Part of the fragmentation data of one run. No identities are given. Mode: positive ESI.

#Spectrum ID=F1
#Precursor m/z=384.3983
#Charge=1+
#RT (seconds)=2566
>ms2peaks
103.917(1555)
137.160(1094)
197.240(1547)
230.759(1526)
283.799(2169)
292.927(1870)
324.345(10000)
328.397(4998)
333.351(2328)
336.689(9155)
339.658(7935)
348.919(2172)
352.267(4021)
355.440(1383)
364.709(1220)
//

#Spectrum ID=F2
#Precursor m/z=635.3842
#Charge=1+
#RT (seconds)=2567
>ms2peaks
401.341(286)
457.431(3135)
513.492(1002)
523.468(549)
579.494(10000)
580.161(694)
//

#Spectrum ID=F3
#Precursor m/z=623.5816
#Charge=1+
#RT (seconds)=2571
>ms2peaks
286.347(10000)
337.408(569)
396.475(402)
511.496(351)
517.573(228)
535.699(216)
547.685(4336)
563.515(243)
565.582(510)
567.568(1985)
578.808(492)
605.622(1622)
606.714(919)
//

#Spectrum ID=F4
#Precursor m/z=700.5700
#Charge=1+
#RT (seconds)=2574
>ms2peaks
184.084(5273)
520.682(2231)
538.578(828)
559.774(556)
602.733(243)
641.725(456)
642.752(208)
682.719(10000)
683.685(682)
//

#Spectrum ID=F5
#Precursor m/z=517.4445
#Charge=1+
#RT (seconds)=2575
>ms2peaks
363.424(1663)
405.426(10000)
406.051(574)
499.597(215)
502.577(1251)
//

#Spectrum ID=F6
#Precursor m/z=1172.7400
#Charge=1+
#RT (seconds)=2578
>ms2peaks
257.194(2408)
282.031(1820)
322.120(2175)
396.452(1521)
568.717(2322)
640.971(1785)
667.989(1962)
692.140(1439)
729.767(1444)
736.485(1799)
781.728(3813)
790.730(2217)
802.327(1586)
819.966(6235)
824.783(10000)
862.074(4717)
864.877(8555)
883.747(1995)
890.914(3074)
900.725(3350)
919.667(2930)
941.962(2076)
986.593(1456)
1005.306(1963)
1054.015(4158)
1063.769(4426)
1076.994(3010)
1085.748(1608)
1087.730(2634)
1090.566(1770)
1129.992(2935)
1137.243(3955)
1144.242(3647)
1145.745(5049)
1153.072(1525)
1163.574(6729)
//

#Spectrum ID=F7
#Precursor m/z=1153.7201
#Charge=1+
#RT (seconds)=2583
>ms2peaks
289.684(2163)
491.312(2246)
554.499(4719)
577.827(2269)
580.560(3691)
596.563(3826)
599.330(2629)
602.950(3049)
624.692(3208)
631.062(2600)
656.443(2029)
667.682(2017)
729.317(2825)
739.402(3762)
757.535(2452)
758.780(6812)
762.184(2712)
767.547(3408)
797.820(2798)
825.353(2603)
845.531(2502)
873.308(6440)
876.363(2876)
885.036(10000)
913.534(2595)
939.784(4614)
945.880(2637)
983.522(4402)
986.791(2211)
1013.982(2969)
1050.691(2410)
1062.689(3206)
1091.203(4392)
1095.855(7061)
1110.113(2803)
1126.936(2666)
//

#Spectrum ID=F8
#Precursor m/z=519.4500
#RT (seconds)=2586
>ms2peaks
251.286(243)
405.490(2254)
406.474(10000)
407.465(6284)
475.474(213)
501.553(297)
503.597(2772)
504.591(1456)
//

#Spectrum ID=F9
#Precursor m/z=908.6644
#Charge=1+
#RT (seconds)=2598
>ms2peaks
227.223(7256)
227.875(530)
255.266(10000)
255.947(701)
487.457(334)
515.463(355)
531.580(247)
559.594(214)
891.814(2734)
//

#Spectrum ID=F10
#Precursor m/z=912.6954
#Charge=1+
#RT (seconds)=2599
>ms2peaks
255.299(10000)
255.972(926)
271.302(363)
359.342(372)
387.418(441)
792.841(237)
827.741(768)
894.941(274)
895.974(913)
//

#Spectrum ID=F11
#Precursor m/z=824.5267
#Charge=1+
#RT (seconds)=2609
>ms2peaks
184.153(5757)
210.260(225)
444.731(300)
524.493(246)
542.568(342)
558.476(340)
560.497(290)
563.523(281)
639.720(636)
641.755(626)
665.731(210)
683.901(523)
694.721(402)
701.685(320)
721.871(252)
722.646(360)
737.772(1422)
739.008(893)
740.020(394)
763.787(276)
764.936(588)
765.794(10000)
766.644(1268)
788.756(682)
789.779(214)
806.771(6167)
807.770(1422)
//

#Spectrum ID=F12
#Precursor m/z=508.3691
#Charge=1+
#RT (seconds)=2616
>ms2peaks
193.185(592)
253.288(591)
255.958(521)
269.330(475)
311.683(716)
315.301(10000)
316.205(570)
323.876(839)
324.656(521)
336.395(917)
357.294(499)
410.810(747)
421.463(1287)
423.417(653)
433.673(658)
434.754(984)
444.815(923)
445.663(977)
447.493(726)
450.412(2104)
451.436(1458)
452.501(811)
460.770(1025)
461.731(912)
463.692(1743)
464.682(700)
472.002(925)
473.484(911)
476.675(1112)
491.585(7280)
492.587(1467)
499.726(530)
500.330(653)
//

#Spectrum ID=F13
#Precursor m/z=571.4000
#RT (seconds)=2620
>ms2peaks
265.282(506)
279.313(379)
311.314(675)
313.684(373)
340.806(382)
371.425(2437)
400.023(386)
412.308(663)
413.397(600)
428.681(506)
429.494(383)
467.514(371)
469.979(735)
481.490(423)
496.261(545)
507.605(599)
508.655(1065)
510.796(915)
511.747(989)
512.616(727)
513.570(2657)
514.743(867)
518.464(386)
525.706(563)
526.578(617)
527.604(2719)
528.600(1117)
535.417(898)
539.557(549)
540.347(357)
541.229(488)
552.704(4508)
553.683(10000)
554.655(2421)
562.598(901)
563.451(1775)
//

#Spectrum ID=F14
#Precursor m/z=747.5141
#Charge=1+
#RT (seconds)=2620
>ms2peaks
184.073(10000)
185.077(1311)
463.219(340)
//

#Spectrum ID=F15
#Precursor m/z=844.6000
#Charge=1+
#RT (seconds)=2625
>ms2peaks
95.085(357)
120.966(253)
146.981(650)
159.887(330)
171.137(304)
184.073(10000)
185.992(337)
199.169(1224)
227.200(2139)
228.201(402)
248.978(267)
255.231(428)
264.270(558)
283.019(7896)
284.021(901)
330.169(253)
338.321(250)
378.054(247)
421.343(287)
482.230(367)
495.367(253)
516.166(332)
538.959(261)
562.491(1521)
563.014(272)
584.476(349)
625.262(262)
659.602(459)
713.026(330)
799.989(288)
//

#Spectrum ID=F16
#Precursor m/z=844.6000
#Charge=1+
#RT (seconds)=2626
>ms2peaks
184.117(396)
228.270(237)
283.141(1294)
363.443(225)
479.455(346)
482.437(349)
524.615(208)
560.387(229)
561.518(398)
562.540(944)
583.709(314)
584.762(1495)
597.838(267)
659.077(1074)
659.833(10000)
660.824(380)
689.649(234)
690.775(287)
698.688(326)
716.720(290)
724.777(673)
725.807(209)
730.777(1735)
741.757(215)
742.779(385)
746.963(219)
757.106(230)
759.716(1031)
785.041(400)
785.749(636)
786.818(352)
800.876(628)
808.813(1149)
810.893(2424)
826.788(7788)
827.714(825)
//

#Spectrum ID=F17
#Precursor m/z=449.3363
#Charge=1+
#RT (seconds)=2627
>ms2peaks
207.220(4032)
221.243(4769)
305.322(2628)
309.331(7994)
321.825(2804)
353.311(2011)
364.266(6090)
365.434(6226)
372.242(1831)
373.452(2516)
404.491(6597)
430.952(10000)
432.505(4951)
433.309(7386)
//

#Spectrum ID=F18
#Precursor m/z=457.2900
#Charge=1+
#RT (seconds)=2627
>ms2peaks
337.272(100)
345.161(452)
401.223(3528)
457.286(10000)
//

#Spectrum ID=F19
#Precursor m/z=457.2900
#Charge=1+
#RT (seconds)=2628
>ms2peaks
399.775(206)
401.390(10000)
402.218(376)
//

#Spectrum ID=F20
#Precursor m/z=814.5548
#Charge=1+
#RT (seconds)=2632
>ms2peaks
184.128(2227)
433.403(1349)
458.511(247)
459.378(490)
461.481(372)
476.217(255)
489.479(701)
535.092(258)
597.785(233)
607.870(380)
620.633(588)
629.766(10000)
630.735(787)
647.741(224)
673.778(513)
684.690(224)
698.649(421)
716.898(365)
727.748(827)
729.591(312)
739.766(257)
740.758(1499)
751.787(205)
754.953(693)
755.868(841)
757.029(455)
778.765(803)
779.728(340)
780.846(1613)
796.779(8687)
797.868(296)
802.602(252)
//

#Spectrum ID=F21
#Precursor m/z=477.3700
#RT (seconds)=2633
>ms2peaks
123.157(796)
137.181(1073)
140.164(653)
179.210(661)
235.176(764)
267.208(754)
335.400(800)
337.354(919)
347.403(714)
351.352(1456)
364.686(1282)
375.353(646)
377.447(1571)
392.276(952)
393.126(1536)
417.419(2546)
421.475(8086)
422.307(611)
430.799(587)
431.668(2155)
433.497(871)
441.542(3059)
447.423(1255)
449.474(1313)
460.470(10000)
468.664(1160)
475.461(673)
//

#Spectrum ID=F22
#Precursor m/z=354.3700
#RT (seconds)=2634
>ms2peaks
125.165(297)
175.184(10000)
176.017(253)
195.140(235)
267.132(395)
297.309(1411)
298.244(430)
309.353(1493)
337.418(6587)
//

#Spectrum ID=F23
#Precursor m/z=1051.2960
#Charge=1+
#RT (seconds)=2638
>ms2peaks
448.101(4716)
448.999(2095)
519.206(2529)
720.705(2276)
741.414(2930)
745.694(4218)
825.954(3239)
826.647(3465)
841.589(4117)
844.743(3173)
865.973(2504)
867.826(5259)
869.367(4093)
893.697(2901)
904.896(4831)
911.744(4691)
921.792(4992)
922.826(4272)
935.896(3313)
939.792(9185)
940.852(8675)
953.690(2854)
961.690(2502)
965.535(4889)
966.820(9202)
969.680(3595)
977.678(2821)
988.954(7848)
991.823(3883)
992.824(3060)
995.517(3193)
1007.597(3582)
1013.809(2071)
1015.749(3891)
1033.230(10000)
1033.963(8350)
//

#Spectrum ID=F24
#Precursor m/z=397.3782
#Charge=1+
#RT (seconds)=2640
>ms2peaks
125.016(2761)
141.149(1512)
187.228(2100)
227.257(2041)
231.272(1974)
243.185(1975)
245.295(1583)
271.232(10000)
318.321(2693)
318.932(1879)
336.312(2208)
341.421(7422)
351.094(2263)
354.680(4734)
356.355(1720)
378.673(6265)
381.304(1884)
//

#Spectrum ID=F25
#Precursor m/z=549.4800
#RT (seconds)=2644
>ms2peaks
123.105(1402)
135.040(494)
173.214(349)
189.161(420)
211.233(5209)
212.150(318)
237.281(876)
266.185(442)
322.389(398)
395.696(839)
443.674(299)
446.138(376)
474.667(486)
475.739(3718)
476.451(462)
488.840(612)
489.702(2133)
490.652(447)
492.692(449)
493.517(5875)
502.705(567)
504.582(503)
505.542(580)
513.721(1571)
517.803(428)
521.559(302)
530.863(1798)
531.706(10000)
532.747(857)
541.237(2801)
//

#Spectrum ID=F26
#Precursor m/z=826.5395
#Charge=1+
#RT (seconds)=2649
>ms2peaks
184.115(9839)
185.071(472)
186.120(248)
382.390(291)
482.374(312)
496.479(276)
506.452(243)
522.590(396)
523.468(242)
544.507(455)
549.665(280)
641.733(4084)
642.768(249)
643.838(511)
664.818(317)
684.536(305)
685.869(886)
690.981(269)
713.902(266)
714.853(277)
724.769(330)
728.960(333)
736.586(395)
739.742(3328)
741.480(960)
766.797(714)
767.779(3079)
768.831(1151)
776.999(404)
780.673(309)
782.763(329)
783.818(1471)
792.862(643)
795.602(276)
808.788(10000)
809.848(576)
//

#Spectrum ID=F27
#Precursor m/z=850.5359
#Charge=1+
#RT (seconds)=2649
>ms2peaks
146.981(815)
150.925(410)
184.073(10000)
239.800(468)
313.285(440)
405.284(391)
479.837(457)
509.301(427)
518.555(434)
525.113(453)
665.503(537)
667.526(2338)
729.800(661)
747.014(642)
792.483(2134)
838.121(467)
//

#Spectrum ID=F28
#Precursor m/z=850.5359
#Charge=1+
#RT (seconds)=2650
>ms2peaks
397.721(321)
467.668(535)
487.558(455)
503.378(298)
510.974(470)
531.507(446)
541.421(395)
548.523(309)
577.721(377)
587.733(451)
596.853(364)
599.563(344)
643.839(318)
647.795(656)
660.227(304)
660.858(526)
665.863(1943)
667.836(1820)
709.810(1611)
722.365(330)
734.340(386)
763.745(5928)
765.996(682)
771.891(313)
773.639(347)
776.904(370)
788.140(563)
791.780(10000)
792.691(5195)
807.745(891)
813.309(380)
814.936(1359)
815.761(358)
816.899(334)
832.932(4072)
833.865(540)
//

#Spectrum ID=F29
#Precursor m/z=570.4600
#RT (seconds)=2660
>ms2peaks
123.117(3779)
124.120(1584)
311.295(423)
312.298(717)
328.320(389)
329.324(595)
368.352(4194)
369.355(10000)
370.358(2771)
395.371(504)
570.463(4487)
//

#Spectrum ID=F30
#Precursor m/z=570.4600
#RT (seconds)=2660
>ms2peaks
241.229(404)
242.293(290)
284.259(211)
313.369(304)
330.393(245)
370.407(10000)
371.113(963)
//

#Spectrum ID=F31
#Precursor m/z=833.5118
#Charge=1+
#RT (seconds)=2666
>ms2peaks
281.336(1210)
282.290(483)
283.168(10000)
284.134(3850)
285.177(2408)
355.236(2629)
356.218(3284)
429.410(454)
430.278(826)
477.359(569)
479.560(645)
489.707(635)
491.781(634)
503.538(998)
508.792(822)
509.759(1617)
549.685(1492)
550.729(1833)
551.795(3833)
560.653(467)
571.706(721)
572.769(1724)
573.706(5278)
591.711(1533)
641.899(447)
648.866(2615)
721.770(466)
741.419(481)
746.668(1719)
748.863(2705)
774.071(979)
774.980(1185)
775.759(1254)
815.732(3789)
816.842(896)
826.166(463)
//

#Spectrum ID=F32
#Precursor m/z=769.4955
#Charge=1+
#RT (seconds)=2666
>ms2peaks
95.086(355)
109.101(269)
120.966(7261)
121.101(378)
135.117(334)
176.992(215)
184.073(3247)
185.077(228)
195.003(1469)
265.252(230)
311.258(9990)
313.274(854)
333.240(1098)
337.274(791)
339.289(10000)
361.271(1086)
413.206(461)
431.217(9775)
433.232(514)
441.235(424)
457.232(526)
459.247(7598)
//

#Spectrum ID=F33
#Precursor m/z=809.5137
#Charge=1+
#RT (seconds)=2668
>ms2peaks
95.086(227)
106.914(240)
120.966(265)
125.000(361)
146.981(1143)
184.073(10000)
185.077(1184)
227.200(219)
255.233(355)
283.263(514)
626.521(255)
668.529(464)
//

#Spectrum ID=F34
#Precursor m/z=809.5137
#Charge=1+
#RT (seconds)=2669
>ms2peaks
184.150(3318)
285.243(550)
373.429(509)
430.776(482)
445.440(755)
452.484(820)
453.543(1010)
455.463(612)
481.448(1613)
483.528(581)
497.001(551)
499.606(567)
549.820(557)
589.992(657)
624.911(2786)
626.840(853)
636.742(787)
662.718(806)
668.695(2067)
672.794(510)
685.912(641)
687.011(492)
697.781(670)
724.811(4902)
735.771(851)
749.273(497)
750.114(1080)
750.818(10000)
751.950(1066)
766.824(1273)
773.896(561)
774.756(1115)
780.353(493)
791.820(5723)
792.736(1986)
801.161(4517)
//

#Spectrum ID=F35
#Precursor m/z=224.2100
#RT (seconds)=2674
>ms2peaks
138.133(6597)
138.882(1022)
152.196(10000)
153.190(765)
164.158(744)
165.133(497)
172.838(208)
206.236(1232)
//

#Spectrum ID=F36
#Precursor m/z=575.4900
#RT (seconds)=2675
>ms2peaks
175.176(284)
235.298(453)
236.260(350)
237.299(346)
244.279(669)
245.272(226)
273.311(202)
285.324(668)
286.301(1170)
313.372(6512)
314.339(10000)
315.336(3315)
318.396(205)
322.358(222)
338.392(222)
339.375(1347)
340.382(1702)
391.941(230)
464.428(265)
500.781(205)
515.765(255)
517.133(329)
517.746(879)
519.554(465)
522.028(253)
550.844(304)
556.918(394)
557.651(2052)
558.636(461)
//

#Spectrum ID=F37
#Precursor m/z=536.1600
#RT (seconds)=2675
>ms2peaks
149.045(4951)
167.055(1963)
221.084(1090)
223.063(998)
225.043(406)
239.094(646)
281.051(5229)
299.062(10000)
326.966(262)
341.018(531)
344.976(2422)
355.070(215)
359.028(1602)
415.036(3433)
417.856(207)
//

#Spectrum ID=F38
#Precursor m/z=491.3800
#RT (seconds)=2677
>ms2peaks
211.220(2649)
239.240(2586)
265.283(2228)
401.721(2618)
404.470(1932)
415.660(3143)
417.446(4846)
421.665(2500)
427.702(2067)
430.669(1900)
432.671(1969)
435.507(8465)
443.821(2007)
447.469(1952)
449.542(5421)
455.710(9746)
459.700(3284)
463.674(3596)
472.935(5163)
474.480(10000)
483.074(4203)
//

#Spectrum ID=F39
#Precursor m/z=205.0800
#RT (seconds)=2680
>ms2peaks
56.962(1654)
109.127(2360)
135.120(927)
145.084(2267)
147.056(3535)
149.004(10000)
161.169(1426)
162.188(2058)
164.119(541)
177.911(955)
187.217(8955)
188.215(552)
//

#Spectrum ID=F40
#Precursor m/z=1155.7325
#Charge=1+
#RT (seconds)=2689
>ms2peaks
316.302(4053)
398.936(1688)
456.927(2656)
481.527(4978)
492.895(2612)
549.891(1556)
565.233(5166)
589.269(2252)
632.761(2659)
791.625(3035)
843.782(3928)
858.471(3757)
863.681(2423)
865.123(1963)
870.123(1659)
873.298(10000)
968.264(1849)
968.967(4241)
1017.763(2861)
1024.054(5283)
1033.968(1991)
1038.094(3853)
1044.421(2737)
1055.104(3271)
1062.485(1990)
1065.156(1727)
1083.458(1965)
1092.907(7275)
1097.116(2742)
1108.158(4282)
1109.752(2087)
1120.200(4700)
1121.164(4380)
1123.853(2822)
1138.076(8340)
1139.091(6504)
//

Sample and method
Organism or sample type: Homo sapiens
Instrument: LTQ Orbitrap Velos
Time: 48 h
Material: primary human airway epithelial cells
Method: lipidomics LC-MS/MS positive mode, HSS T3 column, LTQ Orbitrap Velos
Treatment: mock infection
Title: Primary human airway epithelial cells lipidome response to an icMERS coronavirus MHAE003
